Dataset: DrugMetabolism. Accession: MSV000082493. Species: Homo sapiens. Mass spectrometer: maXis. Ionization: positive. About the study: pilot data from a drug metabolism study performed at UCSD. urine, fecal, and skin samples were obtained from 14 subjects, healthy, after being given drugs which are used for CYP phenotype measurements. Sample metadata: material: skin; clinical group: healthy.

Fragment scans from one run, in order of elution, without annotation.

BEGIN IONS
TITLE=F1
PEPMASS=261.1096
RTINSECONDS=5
261.1060 999
233.9438 70
181.9176 62
143.1044 51
214.9899 51
238.9155 49
END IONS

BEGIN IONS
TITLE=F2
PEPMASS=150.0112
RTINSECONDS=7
105.0301 999
150.0098 631
106.0322 424
110.9604 236
105.9589 151
END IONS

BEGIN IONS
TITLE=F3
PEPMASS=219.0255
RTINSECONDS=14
219.0250 999
200.0406 519
191.0387 312
209.0466 123
182.0329 106
177.0226 73
170.0318 70
180.0138 68
199.0351 58
130.9957 55
147.0107 55
152.9892 54
149.0110 51
176.9983 51
159.0116 49
164.0332 49
195.0152 49
190.0255 47
190.0748 44
156.1016 41
173.0308 41
90.9735 40
171.1125 40
182.0937 39
184.0290 36
161.9966 35
143.9888 34
105.0345 32
150.9981 32
159.1070 32
171.0791 32
177.0612 31
183.0171 31
159.0504 30
189.0176 29
217.0499 27
END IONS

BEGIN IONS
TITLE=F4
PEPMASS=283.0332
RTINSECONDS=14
192.0540 999
183.0477 619
193.0553 249
203.0375 128
162.0424 116
200.0417 111
85.0236 82
174.0450 82
127.0341 81
184.0478 81
233.0507 79
168.0413 66
264.0747 66
263.0607 65
221.0506 65
201.0601 64
191.0397 60
155.0183 59
145.0463 52
245.0520 52
143.0177 51
161.0254 51
173.0307 50
144.0332 47
156.0416 47
185.0273 44
153.0380 40
152.0174 39
238.0798 38
209.0477 33
266.0589 33
186.0359 32
254.0158 32
97.0275 31
138.0260 31
167.0204 31
END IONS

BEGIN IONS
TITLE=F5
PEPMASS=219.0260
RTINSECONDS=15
219.0248 999
200.0444 459
191.0360 265
208.0416 217
161.0240 196
147.0006 134
155.0786 129
177.0268 124
182.0337 98
177.0421 96
105.0300 91
156.1011 81
154.0188 79
159.0745 79
202.1045 79
173.8907 76
209.0492 74
139.0435 69
167.0204 69
98.9735 67
117.0507 67
165.0103 67
189.0814 67
75.0579 65
155.0252 65
172.9965 65
190.0498 65
199.0338 62
200.0910 62
116.9829 60
130.0862 60
130.9908 60
198.0094 60
113.0200 57
138.0403 57
170.0331 57
END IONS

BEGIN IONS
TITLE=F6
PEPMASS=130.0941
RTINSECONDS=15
112.0830 999
130.0951 978
84.0389 149
128.0186 41
119.0146 31
111.0238 29
113.0836 28
83.0541 25
80.0022 21
85.0456 19
85.0239 18
98.9686 17
107.0142 17
111.9957 13
84.0715 13
111.0029 11
END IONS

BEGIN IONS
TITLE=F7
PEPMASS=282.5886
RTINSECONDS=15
192.0547 999
183.0497 395
200.0447 188
193.0528 175
203.0387 128
162.0434 117
174.0429 110
201.0577 106
147.0359 93
184.0504 92
153.0359 91
161.0291 80
263.0587 78
191.0403 55
173.0311 53
155.0240 52
85.0253 49
185.0292 48
182.0385 46
143.0191 45
156.0392 44
245.0536 41
127.0365 39
221.0482 38
272.0582 35
138.0319 34
264.0756 32
215.0408 30
176.0419 29
281.0710 29
97.0240 29
144.0271 27
159.0341 26
219.0215 25
174.9657 24
182.0739 24
END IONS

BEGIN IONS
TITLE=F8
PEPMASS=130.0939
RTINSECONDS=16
112.0832 999
130.0941 861
84.0394 234
128.0188 52
113.0849 46
105.0177 35
119.0239 33
112.0469 29
101.0096 27
115.0106 26
96.9831 24
114.0407 24
74.9679 22
102.0499 22
97.0164 21
99.0135 20
85.0206 18
END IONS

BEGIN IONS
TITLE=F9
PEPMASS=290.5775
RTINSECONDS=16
200.0434 999
191.0377 248
209.0479 95
161.0319 55
201.0469 51
237.0285 46
182.0305 44
203.0514 35
155.0260 32
202.0402 27
219.0174 24
255.0397 23
170.0342 22
177.0062 22
130.0492 21
176.0314 21
189.0077 19
146.0189 19
145.0516 18
127.0295 17
158.9928 17
164.0335 17
238.0707 17
208.0512 17
85.0235 17
99.0383 16
173.0251 16
199.0908 16
110.0150 16
146.0970 16
163.0085 15
193.0600 15
195.0593 14
230.0778 14
86.0255 13
178.0290 13
END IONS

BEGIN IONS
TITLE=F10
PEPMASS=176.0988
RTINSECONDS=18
159.0757 999
176.0983 476
130.0843 375
113.0664 235
164.0326 223
115.0835 199
160.0989 131
158.0436 110
128.0182 101
130.0331 95
116.0618 89
114.9798 86
137.0243 83
126.0214 80
113.0123 77
131.0849 68
85.0237 65
129.0701 65
98.0127 59
157.0084 59
159.9899 59
132.0647 56
138.0217 54
158.1129 54
98.9800 51
161.0105 51
END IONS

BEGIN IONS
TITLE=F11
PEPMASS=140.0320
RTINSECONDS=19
121.0350 999
140.0291 641
119.0092 214
94.0231 191
128.0158 133
122.0182 104
122.0420 104
END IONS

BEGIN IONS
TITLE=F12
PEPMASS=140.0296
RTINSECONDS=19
121.0368 999
140.0326 571
93.0367 288
122.0260 181
122.0421 154
99.0616 122
113.0316 102
101.0111 96
135.0314 93
94.0301 82
128.0194 82
121.0986 58
123.0402 55
113.0143 52
125.9693 52
END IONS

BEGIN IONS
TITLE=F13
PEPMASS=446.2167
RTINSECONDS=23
132.0995 999
86.0910 174
149.0580 131
133.1025 72
113.0694 38
132.0629 38
316.0986 30
131.0811 23
289.0026 23
138.0889 22
181.0585 21
114.0681 20
163.1246 19
176.0680 19
150.0568 18
258.0282 18
274.0260 18
428.1413 18
337.1442 17
228.0310 17
249.0058 17
141.0363 16
152.0549 16
228.9749 16
115.0460 15
112.0787 15
236.0797 15
273.9914 15
359.0287 14
396.2010 14
113.0295 13
261.1116 13
272.8958 13
315.9766 13
351.0415 13
247.0186 12
END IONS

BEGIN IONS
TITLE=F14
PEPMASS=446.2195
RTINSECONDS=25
132.0987 999
86.0914 137
149.0568 128
133.1008 123
113.0666 79
233.0782 49
337.1049 38
86.0497 32
302.9761 31
348.8376 28
312.9483 27
319.1313 26
441.1100 26
178.0434 25
186.9717 25
415.0217 25
142.0647 24
186.9528 24
319.0893 24
131.0787 23
299.0562 23
182.0751 22
289.0373 22
350.9857 22
235.9401 20
304.0208 20
391.1168 20
286.0079 19
400.1003 19
332.0906 18
369.0266 18
410.0637 18
430.1742 18
END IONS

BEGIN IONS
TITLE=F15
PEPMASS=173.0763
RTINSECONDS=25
173.0761 999
113.0683 93
161.0163 60
98.0931 47
151.0375 47
155.0346 45
150.0080 44
154.0309 42
154.0533 36
111.0425 35
128.9451 33
162.0333 33
103.0332 31
112.0726 31
END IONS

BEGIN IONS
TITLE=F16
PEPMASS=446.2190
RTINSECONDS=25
132.0995 999
86.0904 166
149.0575 117
133.1024 87
233.0782 73
113.0653 70
200.0608 40
364.9643 39
132.0104 36
198.0104 32
409.0051 31
363.0762 30
367.0705 30
129.0588 29
326.9847 29
335.8106 29
114.0648 27
286.9843 27
357.9810 27
383.0506 27
134.0420 25
230.9605 25
297.9296 25
315.0636 25
337.0934 25
370.8232 24
209.1134 23
234.0861 23
278.0349 23
343.9004 23
350.9760 23
212.9794 22
261.0618 22
389.1653 22
400.0969 22
346.0092 21
END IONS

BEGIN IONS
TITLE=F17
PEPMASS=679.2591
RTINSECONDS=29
365.1326 999
366.1425 481
337.1033 220
338.1072 119
116.0265 86
337.0401 73
381.0252 71
197.0471 65
210.0754 50
288.0580 47
589.8354 47
406.0904 45
163.0722 43
275.9087 43
351.9799 43
545.0466 43
641.8347 41
276.0342 39
525.8525 39
348.9253 37
461.0935 37
512.5762 37
572.0292 37
657.6921 37
END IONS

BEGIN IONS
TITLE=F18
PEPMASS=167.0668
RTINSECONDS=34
120.0772 999
167.0664 341
162.0098 139
121.0828 127
147.0309 121
84.9551 98
144.0005 98
96.0375 95
118.0610 78
107.0433 75
110.9670 66
134.9736 66
123.0770 58
149.0221 55
END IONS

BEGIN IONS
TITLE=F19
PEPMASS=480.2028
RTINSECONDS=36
166.0853 999
337.1061 188
120.0778 185
332.0476 97
167.1064 91
167.0885 88
434.8557 75
264.9222 71
149.0592 68
181.0485 68
283.0898 65
461.1394 65
219.0456 62
282.0061 62
395.1959 62
233.0720 55
435.8371 55
195.0677 52
407.0588 52
478.1965 52
END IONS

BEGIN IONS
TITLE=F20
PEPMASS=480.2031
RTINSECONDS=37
166.0851 999
120.0771 303
167.0863 145
337.1095 130
365.1442 85
287.0227 82
433.4499 73
461.8822 73
261.1274 70
233.0748 67
256.9688 64
164.9173 61
273.0887 61
308.0787 61
364.9417 61
379.0364 61
397.9335 61
239.0876 58
335.1555 58
340.0203 51
366.1331 51
149.0563 48
304.0789 48
END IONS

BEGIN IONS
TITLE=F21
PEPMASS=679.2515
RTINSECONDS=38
365.1339 999
337.1089 516
338.1068 179
366.1369 164
269.8415 92
367.1423 82
335.1758 59
427.1098 59
338.0246 55
365.6916 55
528.0092 55
325.0880 52
341.1306 52
453.0158 52
486.0135 52
499.9106 50
552.9780 47
512.8727 45
368.1599 42
622.0324 42
340.0698 40
432.8869 40
END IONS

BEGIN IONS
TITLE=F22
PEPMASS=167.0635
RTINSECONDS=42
120.0762 999
121.0807 76
149.0581 42
154.9987 37
131.0481 33
83.0440 30
162.0102 30
165.0351 26
105.0295 23
84.9572 22
149.0147 21
79.0483 20
125.9824 20
103.0533 18
END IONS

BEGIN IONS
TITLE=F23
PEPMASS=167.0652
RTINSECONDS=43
120.0781 999
84.9546 163
125.9846 147
121.0778 127
105.0297 106
167.0656 83
118.0594 62
103.0514 55
126.0297 55
131.0455 48
141.0501 46
130.9619 37
END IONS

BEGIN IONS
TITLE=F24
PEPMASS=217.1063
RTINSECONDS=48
217.1039 999
126.0965 76
204.0535 76
195.0506 67
151.0501 65
215.0084 65
177.0267 58
213.9563 55
85.0251 53
172.9444 48
173.0282 44
END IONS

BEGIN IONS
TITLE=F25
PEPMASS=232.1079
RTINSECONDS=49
188.1138 999
213.0620 733
74.9507 666
197.0042 666
177.0014 622
115.0019 577
149.0124 555
188.1418 488
197.0726 466
97.0224 444
215.0826 400
159.0309 377
207.9794 377
END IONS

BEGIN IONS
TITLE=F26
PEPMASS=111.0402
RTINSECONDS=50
111.0397 999
97.0059 76
106.9560 76
END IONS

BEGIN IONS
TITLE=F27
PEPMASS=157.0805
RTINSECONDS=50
157.0820 999
94.0286 87
125.0021 69
115.0326 57
128.9484 54
END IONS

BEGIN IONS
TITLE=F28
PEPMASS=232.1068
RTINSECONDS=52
215.0893 999
188.1172 821
197.0056 642
179.0018 500
125.0163 446
108.0839 428
172.9852 428
232.1044 374
143.0438 339
111.0183 321
128.9511 321
135.0187 303
169.0783 303
END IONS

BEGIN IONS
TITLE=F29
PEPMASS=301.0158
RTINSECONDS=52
221.0580 999
223.0557 212
222.0614 210
169.0506 195
157.0802 135
186.0907 121
301.0194 118
185.0871 95
299.1059 86
209.0312 77
238.9892 75
285.0340 72
161.0282 69
167.0695 69
229.9520 69
193.0741 66
229.0604 66
187.0900 63
200.0025 60
260.8772 60
291.0406 57
163.0733 55
163.0907 55
224.1288 55
182.9965 52
84.9547 49
237.1056 49
END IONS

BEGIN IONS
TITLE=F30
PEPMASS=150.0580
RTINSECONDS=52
150.0613 999
105.0285 603
122.0192 125
106.0431 109
146.0258 88
END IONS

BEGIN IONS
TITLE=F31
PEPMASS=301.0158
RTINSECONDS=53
221.0566 999
223.0586 492
186.0881 425
222.0594 232
301.0150 224
185.0797 145
157.0801 138
274.9215 75
195.0979 67
220.0440 67
222.0194 63
230.8808 53
165.0019 51
254.1129 49
272.1523 49
169.0484 47
219.0491 47
278.9879 47
265.0229 41
196.0222 39
273.0673 39
281.0737 39
196.9510 37
299.1557 35
221.0076 33
283.1497 33
END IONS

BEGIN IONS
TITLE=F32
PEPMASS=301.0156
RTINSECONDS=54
221.0568 999
185.0783 129
301.0130 112
222.0641 94
223.0557 91
204.0294 85
186.0922 84
206.0231 45
221.0164 42
158.0818 41
226.1222 31
169.0129 30
264.1291 30
283.0475 30
184.0408 27
267.8916 25
108.0665 24
139.0432 24
254.9486 24
281.1689 22
170.0151 21
249.0021 21
196.9992 20
250.0498 20
265.1602 19
253.9803 18
186.0577 17
224.0472 17
299.0980 17
220.0320 16
113.9726 15
END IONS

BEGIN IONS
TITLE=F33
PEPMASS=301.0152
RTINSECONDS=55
221.0580 999
223.0567 138
186.0880 126
222.0560 69
185.0797 58
224.0586 31
129.0533 27
141.0544 26
223.0212 25
161.0415 20
219.0611 20
157.0689 19
162.0753 19
268.0806 19
283.0910 18
219.0424 18
223.9322 17
249.1037 17
290.8933 17
164.9198 16
265.1740 16
268.9764 16
102.0680 15
220.0469 15
187.0443 14
208.9521 14
258.2516 14
299.1144 14
163.0701 13
207.1035 13
236.1644 13
137.0467 12
188.9770 12
265.0779 12
267.0948 12
END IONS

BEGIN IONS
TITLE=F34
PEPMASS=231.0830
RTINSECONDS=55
188.1213 999
173.0423 823
185.9841 705
94.0588 646
168.1369 646
198.0738 588
217.0056 588
END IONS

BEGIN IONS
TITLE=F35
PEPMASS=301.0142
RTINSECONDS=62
221.0575 999
186.0867 203
223.0543 112
222.0627 100
301.0163 63
185.0824 52
204.0260 36
220.0496 20
250.0641 20
164.0438 19
265.0059 19
157.0913 17
160.0858 17
219.0472 17
158.0817 16
81.0648 15
215.0704 15
226.0689 15
278.0172 15
78.9904 15
282.0995 15
241.0106 14
272.9881 14
END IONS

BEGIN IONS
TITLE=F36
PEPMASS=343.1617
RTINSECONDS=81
163.0736 999
105.0295 133
164.0741 107
341.2660 90
253.0055 83
157.0438 73
109.0977 59
290.9535 57
157.0817 54
231.0348 54
249.9852 54
184.1705 50
250.9527 50
250.0683 47
254.0029 43
248.0387 40
315.0380 38
323.0902 38
341.3102 38
END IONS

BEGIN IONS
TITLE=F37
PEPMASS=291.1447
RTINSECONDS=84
291.1429 999
179.0679 137
161.0465 95
246.0770 86
211.0622 83
132.0415 78
273.1012 75
250.9146 66
265.9456 66
283.0155 63
159.0788 60
201.0432 60
219.9634 60
119.0788 57
128.9554 54
188.9999 54
255.1345 48
269.0002 48
END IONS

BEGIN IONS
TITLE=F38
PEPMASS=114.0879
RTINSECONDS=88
114.0864 999
90.9428 195
108.9567 96
96.0760 80
86.0587 47
END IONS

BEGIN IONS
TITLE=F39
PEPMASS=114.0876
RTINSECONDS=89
114.0894 999
100.9362 61
97.0588 49
108.9535 47
END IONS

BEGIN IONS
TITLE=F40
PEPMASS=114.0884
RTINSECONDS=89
114.0876 999
97.0718 51
END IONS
